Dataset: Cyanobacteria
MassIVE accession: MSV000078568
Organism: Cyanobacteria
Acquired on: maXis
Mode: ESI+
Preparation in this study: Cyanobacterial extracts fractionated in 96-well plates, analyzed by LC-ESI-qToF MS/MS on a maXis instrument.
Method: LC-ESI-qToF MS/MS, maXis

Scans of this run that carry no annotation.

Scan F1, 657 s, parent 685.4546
146.0583 (27), 158.9634 (15), 184.8887 (19), 205.1594 (15), 226.9506 (28), 230.9270 (15), 243.9391 (16), 290.2072 (15), 320.8863 (16), 362.9245 (25), 421.9671 (16), 424.2463 (53), 430.1717 (15), 432.2211 (67), 433.2379 (16), 434.2249 (23), 460.2217 (100), 461.2184 (41), 462.2242 (38), 498.8967 (25), 519.8110 (16), 569.8057 (18), 629.5445 (19), 634.4252 (25), 635.4243 (16), 670.4121 (17), 671.4198 (27), 676.3801 (17)

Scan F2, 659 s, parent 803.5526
123.0468 (18), 158.9632 (38), 211.2078 (20), 212.0823 (16), 226.9491 (100), 227.9610 (17), 298.8552 (15), 311.1637 (18), 362.9235 (29), 382.2933 (15), 421.9107 (16), 430.9132 (37), 431.9272 (16), 438.5186 (15), 453.3596 (15), 460.2342 (16), 471.2866 (16), 478.2778 (17), 498.9022 (35), 547.3243 (45), 548.3433 (28), 550.4045 (16), 558.8466 (15), 566.8739 (34), 634.8690 (18), 664.3893 (16), 702.8820 (20), 800.7656 (16)

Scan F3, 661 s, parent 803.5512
146.1237 (16), 158.9630 (22), 217.1650 (14), 226.9515 (100), 239.2405 (14), 284.8336 (14), 294.9434 (16), 356.7954 (15), 362.9200 (43), 400.8157 (13), 430.9124 (88), 431.9245 (19), 498.9028 (44), 499.8961 (18), 500.9098 (17), 563.3594 (13), 566.8956 (19), 567.8991 (18), 590.6967 (14), 604.8676 (13), 634.8738 (20), 702.8730 (14), 715.4330 (17), 725.7935 (12), 749.7919 (13), 761.8029 (13), 800.4928 (17), 801.4919 (16)

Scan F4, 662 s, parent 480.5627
158.9600 (71), 183.1847 (59), 226.9543 (57), 242.9139 (62), 254.2800 (56), 254.7627 (75), 256.1306 (99), 256.2604 (100), 257.2595 (53), 265.1341 (78), 270.3090 (59), 290.7583 (63), 322.8105 (56), 343.1344 (43), 344.1253 (71), 365.9007 (53), 368.9109 (75), 376.3262 (84), 436.4813 (73), 441.2859 (37), 445.2912 (79), 478.3807 (60)

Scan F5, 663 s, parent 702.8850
158.9623 (46), 159.9679 (15), 226.9497 (100), 228.9477 (8), 230.9176 (8), 263.1617 (12), 295.9400 (11), 307.2008 (8), 330.1434 (8), 360.9452 (8), 362.9204 (39), 427.2162 (8), 427.3643 (7), 430.9146 (76), 431.9138 (24), 466.5439 (7), 472.9025 (8), 498.8989 (30), 503.2892 (7), 536.2570 (9), 566.8796 (12), 585.7941 (7), 634.8694 (7), 669.9652 (8), 670.4599 (10), 698.9658 (14), 699.4901 (8), 699.6161 (8)

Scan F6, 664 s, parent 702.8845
67.9787 (10), 93.0047 (10), 158.9610 (48), 226.9492 (100), 226.9903 (9), 263.1567 (10), 285.1448 (11), 288.9317 (9), 294.9512 (10), 302.1631 (11), 307.1868 (10), 358.0656 (9), 362.9265 (37), 415.9734 (11), 430.9129 (98), 431.9143 (23), 431.9810 (9), 443.8978 (10), 447.2548 (9), 498.8927 (20), 499.9020 (11), 500.9222 (13), 566.8932 (15), 634.8647 (17), 662.9716 (12), 670.0114 (10), 682.5063 (10), 699.4808 (9)

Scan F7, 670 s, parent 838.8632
100.9711 (6), 158.8392 (7), 158.9637 (11), 175.1178 (7), 193.1242 (7), 198.1296 (7), 226.9488 (100), 284.7746 (8), 294.9364 (16), 295.9305 (6), 353.8216 (7), 362.9232 (19), 430.8474 (6), 430.9108 (22), 444.2576 (7), 498.8994 (20), 565.5782 (6), 566.8839 (24), 599.2764 (6), 629.3930 (6), 634.8798 (18), 692.7977 (8), 693.3636 (6), 693.9088 (6), 702.8580 (27), 704.8416 (12), 769.4972 (7), 770.8614 (9)

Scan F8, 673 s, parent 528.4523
134.1057 (8), 158.9592 (11), 184.8784 (11), 226.9497 (100), 227.9543 (11), 244.9137 (9), 310.9007 (9), 317.9559 (9), 321.8577 (15), 322.9656 (9), 326.9555 (9), 340.8227 (9), 362.9226 (18), 380.2765 (9), 393.0274 (9), 414.7866 (9), 458.9757 (10), 525.6072 (38), 525.8304 (9), 526.2033 (10), 526.3110 (13), 526.3249 (16), 526.4056 (11), 526.5470 (19), 526.6015 (24), 526.7376 (10), 526.7906 (9), 526.8209 (9)

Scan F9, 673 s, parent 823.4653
109.1014 (16), 137.0584 (21), 137.0921 (17), 154.9460 (26), 158.9616 (19), 165.0405 (20), 198.9722 (16), 198.9919 (15), 216.9274 (23), 226.9511 (76), 341.2344 (17), 418.9603 (16), 435.2407 (16), 489.8831 (15), 535.2689 (100), 536.2693 (71), 537.2742 (18), 537.3106 (16), 555.2861 (16), 557.1920 (16), 648.2106 (21), 671.3582 (18), 692.8435 (18), 732.7971 (19), 762.6708 (18), 786.5545 (17), 789.0265 (18), 806.4029 (15)

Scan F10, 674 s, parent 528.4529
103.9514 (9), 158.9594 (18), 180.9694 (9), 184.8809 (7), 216.9212 (7), 226.9498 (100), 259.9072 (8), 261.8909 (8), 322.8579 (8), 362.9301 (18), 387.2477 (9), 391.3516 (7), 414.7740 (10), 430.9174 (12), 449.6587 (9), 459.7302 (10), 460.1732 (7), 464.3938 (8), 498.9019 (8), 503.9874 (7), 520.1794 (8), 524.6093 (14), 524.8687 (9), 525.3566 (11), 525.4214 (8), 525.6015 (26), 526.3148 (10), 526.6011 (12)

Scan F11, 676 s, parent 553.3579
158.9597 (5), 187.1386 (5), 226.9546 (6), 298.2484 (6), 312.0193 (5), 352.8919 (5), 362.9287 (9), 401.0363 (5), 430.9219 (5), 435.1218 (5), 441.2118 (13), 442.2072 (5), 464.5176 (5), 482.5551 (5), 488.7926 (5), 497.2782 (100), 498.2771 (21), 498.9128 (6), 499.2850 (10), 505.7785 (6), 508.5330 (16), 519.3374 (6), 536.5464 (5), 550.6295 (12), 551.0419 (4), 551.1210 (6), 551.2023 (5), 551.3733 (6)

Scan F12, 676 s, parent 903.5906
158.9601 (14), 226.7621 (10), 226.9501 (100), 267.9705 (10), 270.9798 (10), 294.9377 (22), 326.8816 (12), 362.9241 (21), 430.9173 (23), 466.2121 (8), 480.5482 (14), 498.9028 (14), 536.2468 (9), 548.2697 (9), 564.2963 (8), 581.2658 (18), 583.2522 (8), 588.3925 (9), 624.2300 (8), 625.2684 (18), 626.2817 (9), 634.8049 (8), 634.8826 (12), 770.8450 (33), 771.4478 (8), 838.8414 (10), 900.6047 (8), 900.7719 (9)

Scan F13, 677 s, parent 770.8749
125.0438 (7), 148.9979 (7), 158.9616 (29), 169.0970 (8), 221.2100 (7), 226.9493 (100), 228.9589 (7), 230.9237 (7), 263.1286 (9), 286.9055 (7), 294.9367 (10), 302.8730 (9), 339.1736 (8), 362.9200 (28), 408.8354 (7), 430.9120 (49), 431.9127 (8), 456.8146 (7), 498.9055 (36), 566.8807 (18), 634.8641 (20), 635.8684 (7), 642.7771 (8), 644.3879 (9), 702.8634 (14), 722.5393 (7), 738.4628 (7), 767.5075 (8)

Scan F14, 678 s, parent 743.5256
141.0455 (28), 147.9695 (43), 158.9702 (35), 200.9671 (29), 226.9509 (78), 227.9541 (40), 235.1167 (28), 335.0403 (32), 337.8735 (29), 362.9183 (48), 376.2684 (33), 425.2357 (28), 447.0993 (31), 460.2286 (29), 486.9560 (32), 507.1369 (30), 516.9781 (35), 534.2989 (29), 609.8341 (32), 632.3826 (35), 634.8638 (38), 639.5817 (33), 669.5276 (35), 673.6542 (29), 713.4832 (29), 740.4687 (80), 741.4661 (100), 741.6884 (30)

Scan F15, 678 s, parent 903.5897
158.9585 (16), 221.7936 (12), 226.9501 (100), 294.9326 (14), 328.0926 (10), 336.9156 (11), 345.1675 (10), 362.9225 (25), 394.3326 (25), 395.3417 (15), 395.3892 (14), 430.9081 (28), 498.9133 (20), 519.2388 (11), 565.2462 (14), 566.2496 (12), 566.8872 (12), 580.2482 (15), 581.2747 (26), 582.2629 (10), 623.2673 (12), 625.2682 (23), 627.2770 (11), 634.8778 (24), 702.8688 (28), 770.8533 (28), 859.2385 (12), 901.5787 (10)

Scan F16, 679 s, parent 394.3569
106.0684 (39), 134.0987 (71), 158.9604 (100), 183.1094 (35), 226.9487 (63), 227.9482 (37), 282.1984 (37), 293.1733 (33), 299.1643 (33), 323.2622 (46), 331.1500 (40), 355.2469 (38), 357.1364 (44), 358.3674 (32)

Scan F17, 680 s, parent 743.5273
158.9616 (86), 200.9543 (27), 216.9234 (27), 226.9492 (100), 235.1274 (49), 239.0885 (31), 244.9188 (29), 268.9656 (25), 316.2000 (27), 336.9189 (29), 362.9251 (57), 381.2846 (28), 430.9081 (34), 439.1507 (31), 466.5374 (34), 472.9003 (38), 515.8694 (29), 522.6137 (27), 540.8732 (33), 552.7443 (29), 609.7943 (30), 630.7774 (26), 635.8666 (26), 674.3847 (33), 708.4725 (29), 725.4950 (38), 740.4573 (43), 741.4705 (31)

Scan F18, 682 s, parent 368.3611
122.0867 (22), 125.1565 (23), 131.8376 (23), 158.8857 (23), 165.7943 (23), 184.9302 (30), 220.8553 (24), 221.2756 (23), 235.1829 (23), 243.9918 (27), 251.3019 (23), 252.9337 (40), 270.9904 (22), 288.9581 (26), 301.2463 (100), 302.2488 (22), 320.9534 (22), 339.3402 (23), 354.0806 (23), 362.7598 (21), 366.2030 (27)

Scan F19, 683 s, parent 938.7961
106.8520 (9), 158.9997 (23), 227.0043 (100), 228.0158 (10), 307.2127 (9), 324.2031 (9), 363.0148 (15), 388.9291 (9), 425.2322 (11), 431.0211 (14), 435.0623 (10), 459.4182 (9), 479.0589 (11), 494.6866 (19), 499.0202 (18), 505.0073 (9), 508.6687 (9), 526.3719 (11), 553.3799 (10), 556.9452 (9), 582.4146 (9), 609.4376 (20), 635.0184 (16), 760.9848 (10), 771.0477 (15), 780.6431 (10), 869.5668 (11), 938.8063 (16)

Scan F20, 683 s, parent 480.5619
108.0013 (67), 158.9963 (73), 199.1604 (71), 226.0779 (78), 227.0067 (84), 254.7995 (76), 256.3174 (75), 301.2099 (78), 305.0153 (71), 343.2129 (100), 350.2817 (87), 375.2448 (78), 406.0899 (93), 413.9830 (62), 433.4076 (65), 434.6974 (84), 449.0835 (73), 465.4115 (98), 478.3712 (65)

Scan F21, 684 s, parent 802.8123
158.9997 (32), 170.8252 (14), 203.1185 (10), 227.0040 (100), 227.0457 (9), 228.1178 (12), 265.2182 (13), 293.2514 (11), 307.0909 (9), 362.1917 (10), 363.0110 (27), 429.0341 (9), 431.0153 (33), 432.0162 (9), 467.3877 (11), 499.0188 (15), 507.7089 (10), 514.2290 (10), 522.7415 (10), 531.9986 (9), 535.4109 (11), 556.4520 (10), 567.0210 (14), 628.4091 (9), 635.0234 (10), 742.6896 (11), 799.8859 (9), 800.0910 (9)

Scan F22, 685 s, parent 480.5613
224.8275 (96), 229.9599 (81), 242.2726 (65), 243.2864 (83), 256.2964 (83), 271.3213 (77), 276.9433 (77), 280.2989 (75), 282.3019 (92), 321.1320 (85), 411.1407 (96), 414.9310 (94), 445.2746 (81), 469.5584 (88), 471.1852 (69), 478.3199 (100), 478.5156 (75)

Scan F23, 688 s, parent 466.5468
125.9419 (36), 158.9614 (67), 214.2459 (30), 226.9515 (100), 227.9413 (31), 242.2819 (45), 294.6873 (34), 350.8883 (41), 354.7916 (29), 362.9359 (29), 367.2296 (31), 391.3178 (38), 401.8214 (38), 418.3830 (34), 420.2334 (36), 420.3354 (28), 422.9062 (29), 437.2788 (35), 463.4763 (30), 463.6879 (34), 463.8036 (34), 464.3182 (32), 464.5198 (80)

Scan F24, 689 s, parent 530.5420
139.9765 (19), 148.1170 (18), 158.9612 (59), 162.9368 (15), 189.1618 (15), 226.9494 (100), 227.9507 (25), 233.1123 (19), 246.1506 (16), 258.8964 (17), 262.8635 (18), 263.1056 (16), 266.0388 (17), 313.3218 (15), 326.9502 (29), 330.1942 (15), 363.9345 (15), 385.0714 (15), 415.3075 (18), 433.0983 (15), 472.7850 (16), 491.6751 (21), 494.8314 (15), 528.3336 (19), 528.4067 (19), 528.4412 (27), 528.5439 (35), 528.6079 (17)

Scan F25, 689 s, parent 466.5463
158.9627 (42), 160.9712 (44), 214.2521 (59), 226.9501 (94), 242.2409 (37), 242.2735 (73), 252.9579 (40), 258.9668 (39), 259.9094 (43), 270.3087 (42), 270.9013 (33), 365.2039 (36), 367.3218 (38), 372.2440 (38), 398.2353 (39), 430.8974 (52), 449.3362 (37), 464.3833 (35), 464.5109 (100)

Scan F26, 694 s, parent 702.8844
111.0475 (8), 158.9606 (50), 226.9488 (99), 268.9500 (9), 289.0983 (9), 299.1956 (8), 329.2407 (8), 336.9345 (9), 339.3501 (7), 362.9259 (50), 364.7450 (9), 390.2968 (10), 429.8831 (10), 430.9157 (100), 432.9151 (12), 432.9714 (9), 494.5751 (8), 498.9055 (15), 566.8854 (31), 634.8491 (13), 644.5962 (8), 669.9822 (8), 698.4924 (11), 698.9860 (29), 699.0439 (10), 699.4877 (28), 700.0189 (18), 700.7131 (10)

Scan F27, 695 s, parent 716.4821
137.0979 (31), 158.9705 (32), 184.0592 (30), 201.0524 (36), 226.9485 (100), 251.2809 (30), 271.3221 (30), 362.9329 (44), 379.9309 (29), 423.7730 (33), 430.9023 (37), 432.2241 (79), 440.5008 (28), 447.9023 (40), 460.2177 (52), 461.2212 (52), 462.2164 (49), 538.5614 (29), 584.8427 (32), 641.8307 (28), 646.4631 (36), 658.6711 (29), 698.4501 (64), 699.4617 (36), 703.7258 (30), 704.9883 (29), 712.8051 (29), 713.5218 (39)

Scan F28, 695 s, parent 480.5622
158.9606 (46), 226.9491 (100), 256.2845 (56), 304.1743 (42), 328.1982 (43), 371.1674 (42), 378.9384 (43), 413.2272 (42), 455.0014 (51), 464.6987 (42), 478.2736 (73)

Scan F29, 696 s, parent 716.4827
158.9594 (25), 226.9496 (100), 244.9498 (20), 311.9249 (22), 362.9192 (30), 378.9004 (18), 420.7321 (18), 424.2458 (27), 430.9104 (36), 432.2211 (54), 446.8728 (22), 447.8937 (23), 460.2147 (44), 462.2051 (25), 463.2198 (20), 515.2770 (20), 571.0307 (22), 578.4603 (18), 583.8548 (24), 627.0134 (20), 647.5616 (22), 686.4476 (20), 699.4479 (35), 713.4980 (24), 713.5749 (24), 713.6652 (21), 714.5536 (22), 714.7905 (19)

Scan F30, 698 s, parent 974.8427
158.9599 (9), 226.9499 (100), 293.1958 (9), 294.9310 (14), 301.1802 (9), 308.2507 (9), 336.9308 (9), 339.6965 (10), 362.9227 (71), 363.9298 (9), 430.9082 (37), 452.5262 (10), 466.5060 (10), 466.5397 (15), 481.3001 (12), 496.9266 (11), 566.8867 (19), 634.8716 (18), 702.8615 (39), 703.8357 (12), 704.8511 (10), 770.8519 (15), 838.8323 (17), 865.7292 (12), 906.8385 (13), 940.7140 (9), 944.1174 (11), 970.6321 (9)

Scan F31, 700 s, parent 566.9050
87.8866 (9), 158.9323 (11), 158.9613 (53), 159.9603 (8), 190.1240 (11), 200.9528 (10), 226.9504 (89), 227.9558 (11), 228.9556 (20), 269.2888 (8), 284.2969 (9), 294.9371 (57), 295.9398 (9), 296.9371 (11), 362.9232 (100), 364.9318 (9), 382.8603 (9), 429.1683 (9), 429.3539 (9), 430.9099 (64), 431.9118 (14), 469.2604 (9), 498.8939 (13), 506.5852 (8), 533.8120 (9), 563.8668 (15), 564.3121 (9), 564.6422 (8)

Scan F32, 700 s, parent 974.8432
111.0031 (9), 158.9608 (22), 226.9486 (100), 227.9538 (14), 236.9971 (9), 294.9334 (19), 362.9207 (47), 363.9211 (9), 420.8958 (9), 430.9080 (33), 434.4085 (11), 466.5334 (20), 467.5323 (8), 498.9151 (12), 540.8203 (9), 566.8762 (10), 567.9104 (8), 634.8795 (13), 697.5272 (9), 702.8656 (32), 703.8626 (13), 792.4482 (10), 805.7380 (10), 838.8414 (23), 840.9402 (11), 841.8640 (10), 907.8240 (13), 970.6185 (11)

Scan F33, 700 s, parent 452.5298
146.1133 (70), 184.8857 (69), 226.9487 (70), 228.2304 (56), 228.2642 (53), 231.0173 (73), 240.2748 (100), 242.2906 (56), 298.9779 (62), 353.1448 (62), 371.1537 (69), 371.8498 (66), 414.2669 (56), 430.8977 (77), 449.1973 (67), 449.4799 (56), 450.2061 (58), 450.2399 (70)

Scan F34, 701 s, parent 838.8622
63.0941 (5), 158.9619 (16), 216.9094 (6), 226.9069 (5), 226.9513 (100), 227.9614 (5), 274.1454 (5), 294.9424 (5), 299.0752 (5), 333.1673 (5), 347.1198 (5), 362.9240 (21), 363.9284 (5), 430.9151 (20), 431.9242 (6), 446.8940 (5), 452.4315 (5), 497.3157 (6), 498.9076 (6), 556.8199 (5), 566.8847 (27), 604.5677 (5), 634.8737 (19), 702.8685 (23), 704.8765 (6), 770.8533 (10), 771.8657 (5), 799.5261 (5)

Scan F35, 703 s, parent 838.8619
146.1149 (11), 150.1276 (6), 158.9625 (27), 226.9496 (100), 227.9558 (6), 294.9317 (6), 328.3563 (8), 362.9232 (16), 408.9528 (6), 425.1379 (6), 430.9137 (23), 437.1769 (6), 498.8983 (16), 499.9200 (7), 501.7642 (6), 533.1375 (6), 566.8847 (30), 568.8923 (6), 570.9564 (6), 634.8745 (16), 661.9588 (6), 702.8657 (23), 704.6860 (6), 706.8751 (6), 707.6479 (6), 765.7945 (5), 770.8473 (14), 791.4084 (6)

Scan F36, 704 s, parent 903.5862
157.8351 (9), 226.9502 (100), 258.9412 (8), 261.0337 (7), 294.9366 (9), 362.9228 (22), 388.2064 (9), 430.9119 (16), 498.8955 (10), 521.2410 (10), 522.5906 (10), 535.2613 (7), 566.2616 (9), 566.8852 (28), 575.2562 (12), 579.2553 (7), 580.2606 (10), 581.2735 (28), 582.2729 (11), 624.2753 (10), 625.2540 (16), 626.2579 (8), 634.8768 (35), 702.8527 (21), 728.8223 (9), 733.3106 (7), 770.8506 (21), 838.8375 (15)

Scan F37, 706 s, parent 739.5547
91.9977 (21), 129.0142 (25), 158.9618 (32), 189.1591 (20), 200.9725 (19), 226.9501 (100), 235.1255 (47), 236.1889 (20), 237.2147 (21), 294.9332 (19), 364.9182 (21), 366.9025 (24), 430.9077 (65), 432.2394 (30), 437.1966 (19), 438.1501 (37), 478.8158 (19), 484.7881 (19), 664.4431 (30), 672.6413 (22), 694.4770 (55), 695.4855 (23), 724.4445 (23), 725.7361 (19), 735.4845 (22), 735.5401 (19), 736.4898 (26), 737.5428 (22)

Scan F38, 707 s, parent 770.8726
95.0720 (8), 158.9612 (18), 226.9494 (100), 227.9519 (14), 228.9479 (7), 233.8305 (9), 272.9630 (7), 294.9304 (7), 355.2767 (7), 356.1476 (8), 362.9262 (29), 363.9374 (15), 367.2309 (9), 430.9096 (53), 485.2402 (9), 498.9016 (53), 499.8914 (10), 500.9033 (8), 502.9457 (7), 516.5166 (6), 522.6006 (12), 566.8896 (45), 629.4241 (7), 634.8780 (15), 702.8638 (11), 703.8585 (7), 768.4858 (6), 769.0025 (7)

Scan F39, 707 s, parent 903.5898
158.9595 (30), 226.9495 (100), 311.1593 (8), 359.1401 (8), 362.9232 (33), 430.9139 (7), 481.5468 (7), 498.8922 (9), 503.2392 (8), 557.8057 (8), 566.8876 (16), 576.2665 (7), 580.2675 (10), 581.2797 (11), 582.7874 (8), 594.2822 (12), 626.2640 (8), 634.8723 (23), 635.8824 (16), 661.2917 (11), 702.8661 (13), 770.8447 (11), 771.8864 (9), 796.7843 (11), 838.8420 (11), 871.5757 (8), 901.7003 (9), 901.7576 (7)

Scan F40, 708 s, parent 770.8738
109.8526 (4), 158.9619 (21), 185.9615 (4), 226.9478 (100), 227.9514 (6), 263.1218 (9), 347.2481 (4), 362.9243 (26), 363.9309 (7), 430.9103 (56), 431.9182 (4), 432.9123 (5), 496.3554 (4), 498.8993 (43), 499.9030 (6), 500.9053 (5), 566.8846 (43), 567.8920 (17), 568.8924 (6), 634.8713 (27), 635.8690 (6), 641.0914 (5), 702.5820 (4), 702.8580 (19), 704.8693 (5), 706.6168 (8), 767.6461 (5), 768.5488 (5)

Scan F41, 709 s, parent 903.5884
132.8402 (8), 135.0401 (8), 158.9607 (30), 226.9498 (100), 227.9574 (18), 301.0703 (9), 362.9254 (19), 430.9091 (33), 431.9101 (20), 507.2209 (8), 515.2432 (10), 533.2574 (10), 565.2328 (8), 566.2480 (9), 576.2615 (10), 581.2715 (23), 593.2689 (14), 625.2566 (14), 634.8717 (11), 635.8839 (8), 662.3059 (19), 702.8571 (24), 768.4875 (8), 770.8481 (18), 771.8367 (12), 838.8578 (11), 857.6679 (13), 901.6434 (10)

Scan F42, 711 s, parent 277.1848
142.0874 (47), 175.8802 (39), 186.0514 (38), 208.9597 (53), 217.2461 (38), 231.0870 (45), 275.1186 (48), 275.1555 (100)

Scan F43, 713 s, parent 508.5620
122.9465 (25), 151.8950 (24), 200.9492 (34), 226.9475 (95), 227.7547 (26), 235.1216 (30), 256.2613 (100), 257.2616 (41), 268.2865 (25), 271.3232 (26), 282.2738 (26), 284.2865 (60), 305.0160 (32), 321.8621 (24), 337.1186 (30), 428.2188 (25), 438.1419 (38), 439.1465 (47), 453.7949 (29), 457.7659 (27), 469.7977 (25), 489.4384 (31), 494.5598 (25), 505.5012 (34), 506.4489 (25), 506.4910 (39), 506.5272 (65), 506.5576 (26)

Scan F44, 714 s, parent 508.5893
156.0118 (39), 157.8492 (39), 158.9617 (92), 200.9575 (57), 204.1131 (37), 226.9524 (94), 237.0237 (38), 256.2577 (100), 256.2982 (41), 268.3021 (36), 285.2925 (38), 301.1669 (41), 302.9648 (36), 371.1671 (55), 372.9033 (39), 397.1025 (36), 428.2102 (43), 439.1490 (55), 443.1956 (40), 448.2128 (39), 456.8419 (36), 465.1749 (40), 470.3368 (40), 471.8036 (36), 493.5020 (40), 505.5061 (55), 506.5276 (58), 506.5447 (55)

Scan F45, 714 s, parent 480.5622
226.9473 (69), 230.2545 (100), 242.2771 (63), 252.2578 (60), 256.2613 (49), 269.0231 (58), 277.1339 (54), 284.7973 (55), 287.8825 (57), 314.3396 (89), 336.9795 (54), 422.4633 (62), 439.1404 (58), 478.9705 (58)

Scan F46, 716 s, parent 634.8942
90.9779 (8), 98.8808 (14), 158.9616 (30), 158.9885 (9), 208.8200 (8), 226.2576 (9), 226.9510 (100), 227.9493 (8), 252.9186 (10), 264.2714 (8), 290.1698 (8), 294.9411 (23), 296.3288 (9), 311.3260 (10), 362.9262 (56), 374.3079 (8), 430.8261 (7), 430.9136 (87), 431.9148 (11), 495.5835 (9), 498.9039 (9), 500.9016 (9), 520.5715 (10), 536.5690 (8), 598.3851 (7), 616.5604 (8), 632.4628 (10), 632.5266 (8)

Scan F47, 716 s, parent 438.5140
140.9565 (42), 143.0984 (55), 185.8834 (38), 207.0606 (42), 214.2462 (48), 216.9190 (39), 225.1362 (52), 240.2702 (49), 298.2988 (40), 301.1741 (39), 314.7808 (36), 320.8592 (44), 371.1616 (100), 389.8855 (45), 391.3725 (39), 423.3317 (47), 436.4922 (59)

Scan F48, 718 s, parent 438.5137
112.1119 (42), 186.2210 (58), 300.8588 (43), 301.1718 (100), 301.2007 (49), 371.1608 (72), 406.6918 (47)

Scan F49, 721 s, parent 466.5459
90.9735 (32), 158.9638 (55), 213.1030 (28), 226.9477 (100), 242.2797 (63), 262.8475 (31), 307.2216 (39), 352.8120 (31), 392.2447 (50), 431.4888 (36), 463.2691 (37), 464.2593 (39)

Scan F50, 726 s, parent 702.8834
54.9970 (8), 158.9617 (42), 226.9486 (100), 228.9577 (8), 270.2531 (6), 294.9384 (6), 301.1689 (6), 362.7736 (6), 362.9244 (25), 366.9214 (9), 369.0749 (6), 372.1787 (7), 430.9122 (80), 431.9207 (9), 432.9176 (7), 456.8778 (7), 498.9006 (43), 499.9064 (10), 566.8915 (13), 567.8929 (9), 575.7206 (6), 620.4370 (9), 632.5880 (6), 658.8979 (6), 698.9995 (11), 699.4562 (7), 700.0050 (7), 700.4738 (7)

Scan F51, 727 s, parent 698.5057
96.9304 (11), 123.8534 (9), 150.1857 (11), 158.9592 (13), 198.2111 (10), 219.1718 (10), 226.9483 (100), 227.9458 (15), 229.9535 (9), 245.2989 (9), 285.1882 (11), 294.9314 (17), 313.1668 (10), 357.7829 (14), 362.9174 (29), 430.9116 (85), 430.9636 (11), 483.3297 (10), 487.3663 (11), 491.0090 (9), 498.8973 (25), 566.8922 (67), 611.4120 (9), 618.7227 (9), 634.8694 (17), 665.8956 (11), 695.5021 (10), 696.6506 (14)
